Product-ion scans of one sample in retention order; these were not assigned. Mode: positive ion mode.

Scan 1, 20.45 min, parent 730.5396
ProductMz	norm. int.
236.930	24
310.842	4
384.877	4
474.103	6
478.163	8
492.297	5
496.134	5
680.092	13
680.672	100

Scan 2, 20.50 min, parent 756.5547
ProductMz	norm. int.
474.106	93
476.156	15
477.878	35
478.413	70
492.121	96
500.090	100
502.110	33
504.214	75
518.153	92
522.206	48
615.168	97
658.404	22
696.139	28
725.115	14

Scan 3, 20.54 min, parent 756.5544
ProductMz	norm. int.
474.005	60
475.919	20
478.062	44
492.052	34
494.118	32
496.124	43
500.071	61
504.153	100
518.135	38
520.296	20
522.099	49
573.223	19
614.919	41
713.329	12

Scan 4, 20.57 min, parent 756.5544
ProductMz	norm. int.
474.171	97
478.183	63
492.093	82
496.261	26
500.129	72
504.155	100
518.354	36
520.106	14
521.992	39
572.900	21
613.737	15
614.869	56
615.607	15
733.299	32

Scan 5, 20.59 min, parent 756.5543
ProductMz	norm. int.
474.226	100
478.076	66
491.960	33
494.352	18
496.160	53
500.165	47
502.173	13
504.178	90
517.566	15
518.107	26
520.142	16
522.180	72
573.158	61
615.088	12

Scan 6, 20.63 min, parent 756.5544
ProductMz	norm. int.
474.093	31
478.116	68
492.182	67
493.979	10
496.149	33
500.193	44
503.780	17
504.408	100
518.117	52
522.261	27
573.207	33
613.952	10
615.067	32
696.464	6

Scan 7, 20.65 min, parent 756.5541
ProductMz	norm. int.
474.191	100
478.261	62
492.132	70
494.344	15
496.128	28
500.299	46
502.336	12
504.295	87
518.167	16
520.094	10
522.276	20
573.173	26
615.411	11
725.217	10

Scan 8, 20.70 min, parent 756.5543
ProductMz	norm. int.
474.187	100
478.205	17
492.297	59
495.975	29
500.195	36
502.234	10
504.266	79
517.899	38
522.215	40
573.298	40
614.024	11
614.788	15
615.384	17
733.191	33

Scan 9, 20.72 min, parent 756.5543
ProductMz	norm. int.
474.130	70
478.071	11
492.087	73
496.339	12
500.209	23
504.153	100
518.217	7
522.196	18
573.125	18
573.718	7
615.027	16
623.048	7
696.093	9
713.388	7

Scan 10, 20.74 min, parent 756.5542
ProductMz	norm. int.
468.256	11
474.146	98
478.280	42
492.108	64
496.125	13
500.202	49
504.189	100
518.084	22
519.855	9
522.116	34
573.542	10
614.942	23
615.664	16
712.766	15

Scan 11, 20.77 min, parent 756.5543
ProductMz	norm. int.
445.354	8
474.189	61
478.236	21
492.016	69
496.180	19
499.866	9
500.390	20
504.224	100
518.134	22
522.113	40
573.166	14
615.192	10
683.798	10
695.785	8

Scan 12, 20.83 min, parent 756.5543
ProductMz	norm. int.
474.140	100
478.316	16
492.158	53
496.047	14
499.929	11
500.448	10
504.191	47
518.186	12
522.233	48
573.272	19
614.513	8
615.227	38
696.238	9
697.492	8

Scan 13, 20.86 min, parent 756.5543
ProductMz	norm. int.
388.428	13
474.155	100
478.229	27
491.960	63
492.576	11
496.129	16
500.129	44
504.231	84
518.082	48
522.224	67
614.973	53
615.517	22
696.062	48
733.107	11

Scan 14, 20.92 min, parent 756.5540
ProductMz	norm. int.
474.251	43
476.155	11
478.116	26
492.093	68
496.215	34
500.118	46
504.185	100
518.257	26
522.213	77
573.309	27
615.246	23
695.588	11
696.159	59
697.056	66

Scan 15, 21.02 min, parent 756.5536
ProductMz	norm. int.
414.800	5
474.045	29
478.153	14
495.997	11
500.264	30
504.086	26
518.049	21
527.695	9
551.583	3
573.396	9
615.391	13
696.151	32
697.127	100

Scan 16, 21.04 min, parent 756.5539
ProductMz	norm. int.
474.278	5
478.535	3
492.130	3
496.085	14
500.147	8
504.291	19
522.075	3
573.421	12
614.458	4
615.285	25
627.226	9
653.757	6
696.103	20
697.014	100

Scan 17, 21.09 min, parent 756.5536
ProductMz	norm. int.
389.328	4
491.288	4
492.111	4
495.949	9
499.113	4
504.338	14
518.041	2
573.305	21
695.142	11
696.303	33
697.224	100

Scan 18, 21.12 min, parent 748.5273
ProductMz	norm. int.
292.159	6
359.075	16
388.099	13
390.083	100
730.169	11

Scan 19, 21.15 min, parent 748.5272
ProductMz	norm. int.
292.174	8
359.065	15
388.119	13
390.124	100
730.198	11

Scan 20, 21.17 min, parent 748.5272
ProductMz	norm. int.
292.129	6
359.062	13
388.164	12
390.116	100
730.325	9

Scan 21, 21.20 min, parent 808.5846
ProductMz	norm. int.
476.195	20
478.153	16
479.179	19
494.276	25
497.476	19
504.170	35
522.246	56
526.047	100
528.257	36
544.079	51
551.278	14
554.310	45
569.079	14
667.236	41

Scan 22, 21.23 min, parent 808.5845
ProductMz	norm. int.
478.141	12
478.998	8
494.109	23
504.178	97
521.709	10
522.363	17
526.320	100
544.246	73
551.984	11
554.074	9
623.297	14
625.321	31
667.341	62
762.185	17

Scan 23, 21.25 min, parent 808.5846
ProductMz	norm. int.
476.316	28
479.285	12
502.192	9
504.184	100
522.045	45
526.277	82
528.180	11
544.076	57
551.392	9
554.247	10
625.512	10
667.235	48
747.215	11
790.530	16

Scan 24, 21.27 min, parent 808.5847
ProductMz	norm. int.
478.160	9
494.224	18
502.360	9
504.239	81
521.746	9
522.249	48
526.109	100
544.256	74
545.896	8
554.189	11
569.273	9
570.180	27
625.200	12
667.407	36

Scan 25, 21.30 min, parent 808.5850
ProductMz	norm. int.
439.299	6
469.195	6
478.022	12
504.202	77
522.164	66
526.183	100
544.266	59
552.255	8
554.381	9
570.307	22
625.160	19
631.515	5
667.188	27
749.363	7

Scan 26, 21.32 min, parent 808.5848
ProductMz	norm. int.
478.166	11
504.151	38
522.227	44
525.728	12
526.269	100
528.022	7
544.234	26
549.977	4
550.920	4
553.955	6
570.087	11
625.183	19
667.267	11
790.464	9

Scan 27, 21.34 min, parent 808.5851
ProductMz	norm. int.
339.147	7
445.069	8
476.128	9
504.185	60
522.185	61
526.208	100
544.055	11
552.185	10
570.184	9
623.261	16
625.267	24
667.389	7
690.187	9
748.390	11

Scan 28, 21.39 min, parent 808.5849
ProductMz	norm. int.
339.102	6
478.287	29
500.182	6
504.178	67
522.170	100
526.092	100
544.045	34
544.879	9
551.254	7
570.269	21
624.939	19
625.714	6
666.283	10
677.587	6

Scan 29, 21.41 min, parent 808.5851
ProductMz	norm. int.
265.204	5
385.125	6
478.184	16
494.203	7
504.186	81
522.317	88
526.219	100
544.061	13
554.263	7
569.039	8
570.051	22
623.473	8
625.422	20
634.913	6

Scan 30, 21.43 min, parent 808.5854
ProductMz	norm. int.
478.215	27
504.030	56
521.747	17
522.331	63
526.163	100
544.386	21
552.149	23
554.005	10
570.149	14
572.375	6
625.440	6
667.087	5
690.823	5
790.535	13

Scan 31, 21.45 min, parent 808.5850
ProductMz	norm. int.
369.338	3
478.185	26
496.239	3
504.190	57
519.873	3
522.161	50
526.145	100
544.220	17
570.336	6
580.179	2
625.255	5
690.790	3
721.114	3
773.007	4

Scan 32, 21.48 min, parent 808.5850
ProductMz	norm. int.
478.271	24
496.164	14
502.543	8
504.185	51
522.087	76
526.259	100
543.952	12
544.590	9
552.378	9
570.233	21
589.463	7
625.294	15
667.546	8
690.473	17

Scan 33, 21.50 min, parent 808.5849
ProductMz	norm. int.
339.065	8
422.168	4
478.051	18
495.933	6
504.176	66
520.161	5
522.172	41
526.280	100
543.523	5
544.034	17
552.184	24
570.087	27
625.304	23
690.811	4

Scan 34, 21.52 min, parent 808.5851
ProductMz	norm. int.
338.784	3
421.442	3
445.206	3
478.207	17
495.906	7
502.108	3
504.213	69
522.125	77
526.171	100
544.335	11
552.203	11
570.230	13
607.947	3
625.363	12

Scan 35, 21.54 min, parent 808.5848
ProductMz	norm. int.
339.124	5
448.336	5
478.305	14
479.230	9
496.109	9
504.139	42
522.213	69
526.065	100
528.099	6
544.260	20
552.002	31
570.234	12
625.228	17
748.275	5

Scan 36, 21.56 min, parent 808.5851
ProductMz	norm. int.
339.188	4
478.090	32
496.416	10
504.173	66
522.132	81
522.760	5
526.140	100
526.858	5
544.130	13
552.264	26
570.275	11
625.358	9
635.236	3
690.766	3

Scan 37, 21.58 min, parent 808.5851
ProductMz	norm. int.
477.958	14
496.227	14
504.243	53
522.133	100
526.139	87
544.214	15
552.251	22
570.096	28
623.167	5
625.255	17
666.886	3
667.661	4
733.394	5
774.449	6

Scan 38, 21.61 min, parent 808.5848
ProductMz	norm. int.
457.309	3
478.157	16
496.195	12
504.256	59
521.602	5
522.172	64
526.211	100
544.208	14
552.072	58
552.620	4
570.155	23
624.976	8
629.497	3
689.967	12

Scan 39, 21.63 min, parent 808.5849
ProductMz	norm. int.
447.819	9
477.583	9
478.166	59
496.209	26
503.768	17
504.286	59
522.145	100
526.289	93
543.656	7
544.213	6
552.180	38
570.043	24
625.412	16
661.065	6

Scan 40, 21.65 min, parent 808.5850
ProductMz	norm. int.
478.135	37
496.115	24
504.210	46
522.093	100
525.723	7
526.262	75
544.230	32
551.436	8
552.116	31
570.014	18
625.047	11
625.582	10
689.943	6
790.197	8

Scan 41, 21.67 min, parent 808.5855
ProductMz	norm. int.
339.380	5
478.213	14
479.056	4
493.941	6
496.141	29
504.134	94
522.209	69
526.191	100
544.214	7
552.178	32
570.283	14
625.200	13
690.475	8
761.688	5

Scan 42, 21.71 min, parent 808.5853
ProductMz	norm. int.
478.213	17
478.816	4
486.158	3
496.079	18
496.605	3
504.247	51
522.120	68
526.140	100
544.357	24
552.209	49
570.156	8
625.295	21
667.155	10
690.362	5

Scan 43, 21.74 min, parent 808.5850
ProductMz	norm. int.
210.216	5
269.321	6
448.254	7
477.477	6
478.213	27
496.211	14
504.217	54
522.232	73
526.106	100
543.971	11
552.136	38
570.206	28
625.266	9
667.161	8

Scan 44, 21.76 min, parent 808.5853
ProductMz	norm. int.
339.125	13
478.194	26
496.109	25
504.174	94
522.155	100
526.134	66
544.137	51
551.913	36
552.470	20
570.108	20
623.273	6
625.214	17
667.506	7
690.833	7

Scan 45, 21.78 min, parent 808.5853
ProductMz	norm. int.
445.162	8
478.234	26
495.854	12
503.920	9
504.447	45
521.946	31
522.461	21
526.067	100
544.121	25
551.995	27
552.550	13
570.163	19
625.302	6
667.409	9

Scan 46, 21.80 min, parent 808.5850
ProductMz	norm. int.
339.258	12
478.151	33
496.008	25
504.094	80
522.130	63
526.124	100
528.119	4
544.011	25
551.755	5
552.348	30
570.100	12
608.271	3
625.427	20
667.364	4

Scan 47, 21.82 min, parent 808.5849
ProductMz	norm. int.
339.187	5
478.135	27
495.530	11
496.362	6
503.889	22
504.420	42
522.304	60
526.099	100
544.166	40
552.219	42
570.124	34
625.187	11
653.780	9
689.795	6

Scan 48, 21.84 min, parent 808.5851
ProductMz	norm. int.
339.244	6
478.235	32
495.667	5
496.233	7
503.680	5
504.276	43
522.072	67
525.716	6
526.235	100
543.787	11
544.329	29
552.170	40
570.306	14
625.161	11

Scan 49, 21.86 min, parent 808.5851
ProductMz	norm. int.
339.194	6
478.345	15
496.162	6
504.169	95
522.338	67
526.192	100
544.042	43
552.176	27
570.114	20
625.113	3
625.626	7
634.450	4
690.909	10
790.797	4

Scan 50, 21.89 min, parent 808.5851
ProductMz	norm. int.
339.139	16
402.709	9
476.280	5
478.169	18
496.123	26
504.289	50
522.229	78
526.160	100
526.742	7
544.110	28
552.087	30
570.044	14
625.325	20
667.474	7

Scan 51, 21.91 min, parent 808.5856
ProductMz	norm. int.
418.993	2
445.384	5
478.105	22
496.147	21
504.232	100
522.139	78
526.164	95
544.058	37
544.645	3
552.223	36
570.137	18
577.265	4
625.110	20
732.186	3

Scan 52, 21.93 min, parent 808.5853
ProductMz	norm. int.
338.932	6
478.145	10
496.214	17
504.190	42
522.143	73
526.140	100
544.105	20
549.395	5
552.216	17
570.219	15
623.520	4
667.726	4
748.165	5
790.292	3

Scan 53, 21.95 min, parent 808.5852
ProductMz	norm. int.
478.195	21
504.176	100
522.157	73
522.700	5
526.146	96
526.716	6
544.087	53
552.238	21
569.875	3
570.405	3
578.416	4
585.274	3
625.172	22
749.402	5

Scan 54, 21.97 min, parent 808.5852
ProductMz	norm. int.
478.228	18
496.088	26
504.184	70
522.105	100
526.185	86
544.217	24
552.126	47
570.246	24
624.066	6
625.296	17
667.073	9
690.919	4
748.471	14
761.703	6

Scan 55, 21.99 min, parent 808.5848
ProductMz	norm. int.
357.055	7
419.161	6
478.261	27
496.061	23
504.257	74
522.213	91
526.099	100
544.186	17
552.321	34
570.131	18
625.258	7
690.858	3
748.154	3
748.886	12

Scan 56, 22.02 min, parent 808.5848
ProductMz	norm. int.
478.285	18
496.287	18
504.130	83
519.745	8
522.238	66
526.211	100
528.132	4
544.156	18
551.995	23
554.155	3
570.300	23
625.312	19
691.838	5
747.814	8

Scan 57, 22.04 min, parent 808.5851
ProductMz	norm. int.
478.289	24
492.960	9
496.276	22
504.042	41
522.000	35
522.531	34
526.117	100
544.110	27
551.568	7
552.116	24
570.197	7
625.117	13
748.257	18
749.021	7

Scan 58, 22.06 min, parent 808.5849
ProductMz	norm. int.
286.971	6
339.363	5
378.453	3
478.283	18
496.160	20
504.109	56
522.137	64
526.200	100
544.201	8
552.027	26
625.123	16
748.154	6
758.506	8
789.023	3

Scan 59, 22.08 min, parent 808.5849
ProductMz	norm. int.
448.165	7
478.321	45
496.063	36
504.113	39
522.081	83
525.621	4
526.182	100
544.086	23
552.203	49
570.598	6
625.077	14
690.469	11
720.915	7
748.454	9

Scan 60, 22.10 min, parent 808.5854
ProductMz	norm. int.
339.187	7
478.202	39
494.185	4
496.013	22
504.195	65
522.172	77
525.836	9
526.337	100
544.011	36
552.158	31
570.199	10
625.289	18
749.098	4
780.666	6

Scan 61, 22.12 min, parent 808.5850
ProductMz	norm. int.
478.226	11
496.058	45
504.243	66
522.076	100
526.237	89
543.973	8
552.235	25
570.344	12
625.187	13
667.204	5
690.816	4
748.225	21
749.009	19
785.941	4

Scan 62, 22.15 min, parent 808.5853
ProductMz	norm. int.
478.203	26
496.132	22
503.526	5
504.222	36
522.121	67
526.318	100
544.075	10
552.092	66
570.170	8
625.264	33
748.176	8
748.844	10
749.388	6
761.599	6

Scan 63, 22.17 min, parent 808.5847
ProductMz	norm. int.
478.100	21
496.317	21
504.148	67
522.119	100
525.709	6
526.253	84
544.106	15
552.334	55
569.981	19
623.797	6
625.272	26
748.230	35
749.187	28
778.671	7

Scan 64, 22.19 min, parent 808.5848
ProductMz	norm. int.
462.893	5
478.258	25
496.172	31
504.206	86
522.148	84
526.148	100
544.478	9
552.220	73
608.392	9
624.499	6
625.123	9
747.900	29
748.446	20
749.301	15

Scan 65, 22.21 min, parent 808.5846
ProductMz	norm. int.
478.204	31
495.969	28
504.193	90
522.133	66
526.124	100
544.153	15
552.205	46
570.234	7
623.336	10
625.412	15
667.784	6
690.474	6
691.090	6
748.269	27

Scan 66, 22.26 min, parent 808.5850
ProductMz	norm. int.
466.267	11
478.148	17
496.187	15
504.296	43
522.165	80
526.112	100
543.937	35
552.331	33
624.336	11
625.346	23
665.495	8
748.131	43
748.913	19
749.519	11

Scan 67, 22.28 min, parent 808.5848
ProductMz	norm. int.
478.284	20
496.169	47
504.096	87
522.067	64
522.644	13
526.113	100
543.999	32
552.220	69
570.094	30
625.224	55
690.879	11
747.363	13
748.055	72
749.285	38

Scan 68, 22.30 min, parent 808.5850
ProductMz	norm. int.
339.246	14
478.119	24
496.265	11
504.186	61
522.083	86
526.168	100
544.084	31
552.289	37
570.168	7
623.361	10
663.330	13
746.982	12
748.223	50
749.202	25

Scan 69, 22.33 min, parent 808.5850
ProductMz	norm. int.
478.303	29
496.070	18
504.195	75
522.215	75
526.178	100
544.108	21
552.082	23
570.135	20
623.703	7
625.106	35
748.139	22
748.966	19
761.972	10
774.727	12

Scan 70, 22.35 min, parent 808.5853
ProductMz	norm. int.
477.836	8
478.356	14
504.219	91
522.252	79
526.151	100
544.084	11
552.343	24
569.910	13
624.350	9
625.217	9
625.783	10
748.076	43
748.670	7
749.270	33

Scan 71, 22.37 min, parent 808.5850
ProductMz	norm. int.
478.302	24
496.214	7
504.198	59
522.232	96
526.282	100
544.159	34
552.195	21
623.062	10
625.128	23
689.992	8
748.206	52
749.030	46
749.575	9
790.041	9

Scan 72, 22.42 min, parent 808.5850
ProductMz	norm. int.
478.230	22
495.996	13
504.299	45
522.158	40
526.250	100
544.237	15
552.081	32
569.909	18
577.177	5
625.298	25
747.768	10
748.273	44
749.204	22
762.253	5

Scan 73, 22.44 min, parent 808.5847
ProductMz	norm. int.
478.128	15
496.041	20
504.191	97
520.595	10
522.066	100
526.197	93
544.162	21
552.334	36
570.275	19
625.230	17
652.057	11
748.155	57
749.196	50
790.174	11

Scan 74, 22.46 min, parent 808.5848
ProductMz	norm. int.
478.226	28
496.448	8
504.142	57
522.185	56
526.176	100
543.833	15
544.338	7
552.177	13
569.985	7
570.486	10
625.351	9
748.270	49
749.083	40
790.497	6

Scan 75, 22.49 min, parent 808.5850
ProductMz	norm. int.
478.220	42
496.165	30
504.230	62
522.228	100
526.297	69
544.241	15
552.141	31
570.104	46
624.481	12
625.256	32
747.094	19
747.959	31
748.486	60
749.293	61

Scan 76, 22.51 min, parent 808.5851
ProductMz	norm. int.
478.395	27
504.136	59
522.215	88
526.198	100
544.000	10
552.513	10
570.085	13
624.193	16
625.193	11
747.600	10
748.281	38
749.013	33
749.573	18
762.871	10

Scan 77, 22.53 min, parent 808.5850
ProductMz	norm. int.
478.234	17
495.975	21
503.837	18
504.347	42
522.209	49
526.121	73
544.262	28
551.976	23
569.943	33
624.091	13
625.200	22
736.729	7
748.187	100
749.209	62

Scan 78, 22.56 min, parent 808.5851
ProductMz	norm. int.
478.187	28
504.233	39
522.284	64
526.222	100
544.092	41
552.258	19
569.716	12
570.228	16
625.417	24
667.332	7
747.046	13
748.226	85
749.435	49
790.473	10

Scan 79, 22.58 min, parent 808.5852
ProductMz	norm. int.
467.897	17
478.190	44
504.208	85
522.258	82
524.112	21
526.103	97
544.180	46
552.259	32
570.232	38
625.317	40
667.297	11
748.076	100
748.832	36
749.436	46

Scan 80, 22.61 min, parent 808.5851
ProductMz	norm. int.
478.345	49
504.124	70
506.282	17
522.179	84
524.258	49
526.282	73
544.091	37
552.043	28
570.282	35
622.972	14
625.232	41
747.106	20
748.262	100
749.209	89

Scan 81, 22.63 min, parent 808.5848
ProductMz	norm. int.
478.120	36
504.361	71
505.410	20
506.370	23
522.145	78
524.139	55
526.099	100
552.321	34
570.248	34
625.311	54
748.066	87
748.848	60
749.459	53
772.350	20

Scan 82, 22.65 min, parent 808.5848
ProductMz	norm. int.
478.293	21
504.170	45
506.272	12
521.848	19
522.386	19
524.170	74
526.098	59
544.294	10
552.113	19
569.934	15
624.497	13
625.396	27
748.113	100
749.209	66

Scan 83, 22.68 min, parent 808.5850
ProductMz	norm. int.
478.226	62
495.474	10
504.226	15
506.279	11
522.154	39
524.179	100
526.198	80
544.312	10
570.202	29
624.270	34
625.322	53
748.184	92
749.265	72
789.253	12

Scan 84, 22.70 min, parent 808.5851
ProductMz	norm. int.
477.923	13
478.480	20
504.218	32
522.124	28
524.067	93
526.131	34
544.126	16
552.195	24
570.141	14
625.315	16
748.195	100
749.303	64
772.324	15
789.698	15

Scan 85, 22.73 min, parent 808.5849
ProductMz	norm. int.
339.303	12
478.029	19
504.381	26
506.043	30
522.143	44
524.159	100
526.196	38
544.109	19
552.161	32
624.428	27
625.383	48
747.921	68
748.466	54
749.187	81

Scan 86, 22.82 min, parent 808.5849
ProductMz	norm. int.
478.291	17
504.145	13
506.180	29
522.225	15
524.144	100
526.195	26
544.037	9
552.304	10
570.082	20
624.362	13
625.264	12
747.478	11
748.252	60
749.254	31

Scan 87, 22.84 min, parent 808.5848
ProductMz	norm. int.
477.988	16
496.080	11
504.265	15
506.126	20
521.980	19
524.153	100
526.186	19
552.224	16
570.125	22
625.407	16
747.200	21
748.158	52
749.132	18
790.408	13

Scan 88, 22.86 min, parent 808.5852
ProductMz	norm. int.
478.155	25
504.350	16
506.305	42
522.153	20
524.078	100
526.085	25
552.233	31
570.351	13
624.331	10
625.185	42
747.340	11
748.212	95
749.272	35
789.431	10

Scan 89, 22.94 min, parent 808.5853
ProductMz	norm. int.
478.163	20
495.934	15
504.043	16
506.170	38
522.323	30
524.092	100
526.297	22
544.387	11
552.185	20
570.267	26
625.279	56
748.157	37
749.339	13
790.531	18

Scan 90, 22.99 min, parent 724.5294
ProductMz	norm. int.
266.223	17
336.210	5
361.153	24
362.264	3
364.082	100
389.246	2
390.065	24
706.394	12

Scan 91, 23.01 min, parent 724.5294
ProductMz	norm. int.
266.168	17
269.149	2
336.178	3
361.146	31
362.365	2
364.015	100
390.103	22
583.162	3
706.381	9

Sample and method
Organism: Homo sapiens
Preparation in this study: Lipid extraction from cultured fibroblasts; lipidomics by LC-MS.
Sample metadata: treatment: mock infection; genotype: PEX11 knockdown; material: fibroblast cells
Study: MetaboLights MTBLS652 - GNPS Infection-Induced Peroxisome Biogenesis Is a Metabolic Strategy for Herpesvirus Replication
